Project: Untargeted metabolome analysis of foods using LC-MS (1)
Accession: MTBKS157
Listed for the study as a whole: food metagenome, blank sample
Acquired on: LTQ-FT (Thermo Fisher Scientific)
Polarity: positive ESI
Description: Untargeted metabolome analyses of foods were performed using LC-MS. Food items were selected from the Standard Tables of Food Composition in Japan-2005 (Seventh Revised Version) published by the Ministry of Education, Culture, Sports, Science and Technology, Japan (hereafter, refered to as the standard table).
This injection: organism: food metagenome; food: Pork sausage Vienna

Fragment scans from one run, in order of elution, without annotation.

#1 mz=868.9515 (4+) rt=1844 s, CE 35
  m/z 774.7227 intensiteit 53
  m/z 823.4489 intensiteit 999
  m/z 847.6787 intensiteit 101
  m/z 994.0984 intensiteit 59
  m/z 1064.7482 intensiteit 121
  m/z 1065.3748 intensiteit 66
  m/z 1097.4023 intensiteit 433
  m/z 1098.1149 intensiteit 36
  m/z 1845.5961 intensiteit 87
  m/z 1870.7059 intensiteit 63
  m/z 1881.2136 intensiteit 77
  m/z 1894.0267 intensiteit 39
  m/z 1903.7596 intensiteit 43
  m/z 1932.9093 intensiteit 865
  m/z 1960.4705 intensiteit 69
  m/z 1969.4464 intensiteit 62
  m/z 1981.2645 intensiteit 578
  m/z 1982.3612 intensiteit 162
  m/z 1986.7506 intensiteit 37
  m/z 1987.5292 intensiteit 143
  m/z 1989.5690 intensiteit 459
  m/z 1999.8656 intensiteit 40

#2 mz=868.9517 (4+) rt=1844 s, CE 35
  m/z 774.7943 intensiteit 48
  m/z 823.4095 intensiteit 999
  m/z 847.8949 intensiteit 53
  m/z 1013.1674 intensiteit 37
  m/z 1032.6624 intensiteit 40
  m/z 1064.9890 intensiteit 165
  m/z 1096.8694 intensiteit 72
  m/z 1097.4873 intensiteit 360
  m/z 1098.1326 intensiteit 69
  m/z 1872.8966 intensiteit 65
  m/z 1972.4700 intensiteit 342
  m/z 1976.2030 intensiteit 34
  m/z 1984.1327 intensiteit 36
  m/z 1995.8606 intensiteit 163

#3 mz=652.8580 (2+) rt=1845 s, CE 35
  m/z 532.8416 intensiteit 87
  m/z 547.0727 intensiteit 382
  m/z 550.4423 intensiteit 910
  m/z 551.4880 intensiteit 152
  m/z 569.0058 intensiteit 237
  m/z 595.7132 intensiteit 223
  m/z 610.4439 intensiteit 71
  m/z 617.5707 intensiteit 154
  m/z 670.3438 intensiteit 80
  m/z 755.5011 intensiteit 999
  m/z 756.5632 intensiteit 319
  m/z 772.4740 intensiteit 133
  m/z 781.1779 intensiteit 66
  m/z 801.6547 intensiteit 96
  m/z 847.4816 intensiteit 69
  m/z 863.6790 intensiteit 77
  m/z 898.6544 intensiteit 215
  m/z 911.5447 intensiteit 117
  m/z 995.6766 intensiteit 138
  m/z 996.6792 intensiteit 88
  m/z 1136.7915 intensiteit 374
  m/z 1137.6929 intensiteit 92

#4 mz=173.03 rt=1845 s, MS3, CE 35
  m/z 84.9457 intensiteit 999
  m/z 154.6003 intensiteit 90

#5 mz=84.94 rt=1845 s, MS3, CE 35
  m/z 56.1211 intensiteit 999

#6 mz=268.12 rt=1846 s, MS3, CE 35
  m/z 212.0247 intensiteit 999
  m/z 252.2033 intensiteit 61

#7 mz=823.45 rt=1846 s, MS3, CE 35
  m/z 495.3224 intensiteit 55
  m/z 666.5519 intensiteit 122
  m/z 714.0803 intensiteit 55
  m/z 738.5460 intensiteit 67
  m/z 770.1927 intensiteit 358
  m/z 771.2430 intensiteit 56
  m/z 774.8614 intensiteit 999
  m/z 775.5251 intensiteit 36
  m/z 794.5983 intensiteit 118
  m/z 799.1032 intensiteit 281

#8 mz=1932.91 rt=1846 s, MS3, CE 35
  m/z 1818.0667 intensiteit 45
  m/z 1835.4392 intensiteit 34
  m/z 1866.1191 intensiteit 122
  m/z 1875.7837 intensiteit 52
  m/z 1887.4993 intensiteit 37
  m/z 1893.6108 intensiteit 85
  m/z 1897.6067 intensiteit 45
  m/z 1924.8616 intensiteit 147
  m/z 1930.5247 intensiteit 999

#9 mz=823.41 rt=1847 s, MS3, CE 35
  m/z 438.3182 intensiteit 55
  m/z 439.7798 intensiteit 45
  m/z 528.1081 intensiteit 53
  m/z 665.3996 intensiteit 226
  m/z 738.0247 intensiteit 138
  m/z 762.4892 intensiteit 91
  m/z 770.2596 intensiteit 148
  m/z 771.6644 intensiteit 71
  m/z 774.5959 intensiteit 964
  m/z 775.3035 intensiteit 594
  m/z 775.9534 intensiteit 43
  m/z 787.7339 intensiteit 142
  m/z 799.2972 intensiteit 999
  m/z 800.5012 intensiteit 84
  m/z 811.9371 intensiteit 178

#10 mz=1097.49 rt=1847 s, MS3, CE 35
  m/z 375.4193 intensiteit 247
  m/z 377.2893 intensiteit 173
  m/z 575.1120 intensiteit 59
  m/z 805.1470 intensiteit 582
  m/z 916.8142 intensiteit 70
  m/z 921.7891 intensiteit 145
  m/z 1021.1031 intensiteit 178
  m/z 1027.0383 intensiteit 726
  m/z 1032.4663 intensiteit 999
  m/z 1033.3282 intensiteit 484
  m/z 1065.5293 intensiteit 150
  m/z 1068.9790 intensiteit 49
  m/z 1071.3331 intensiteit 240
  m/z 1085.5793 intensiteit 519

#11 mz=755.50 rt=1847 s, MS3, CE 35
  m/z 310.0765 intensiteit 240
  m/z 331.4406 intensiteit 35
  m/z 332.3593 intensiteit 48
  m/z 349.4731 intensiteit 39
  m/z 367.2166 intensiteit 56
  m/z 407.3489 intensiteit 664
  m/z 446.4332 intensiteit 271
  m/z 543.5844 intensiteit 111
  m/z 561.4146 intensiteit 658
  m/z 562.4733 intensiteit 56
  m/z 571.2883 intensiteit 30
  m/z 658.4643 intensiteit 999
  m/z 711.3972 intensiteit 31
  m/z 737.4549 intensiteit 75

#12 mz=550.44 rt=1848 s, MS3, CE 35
  m/z 168.6826 intensiteit 103
  m/z 171.0831 intensiteit 196
  m/z 211.0835 intensiteit 91
  m/z 323.2761 intensiteit 224
  m/z 340.3933 intensiteit 641
  m/z 382.4379 intensiteit 55
  m/z 394.1560 intensiteit 413
  m/z 411.7198 intensiteit 132
  m/z 421.2896 intensiteit 331
  m/z 425.4644 intensiteit 325
  m/z 436.0831 intensiteit 356
  m/z 437.2596 intensiteit 300
  m/z 462.4506 intensiteit 188
  m/z 479.2165 intensiteit 216
  m/z 505.4360 intensiteit 557
  m/z 506.5154 intensiteit 61
  m/z 522.4387 intensiteit 999
  m/z 532.2026 intensiteit 869
  m/z 533.5674 intensiteit 830
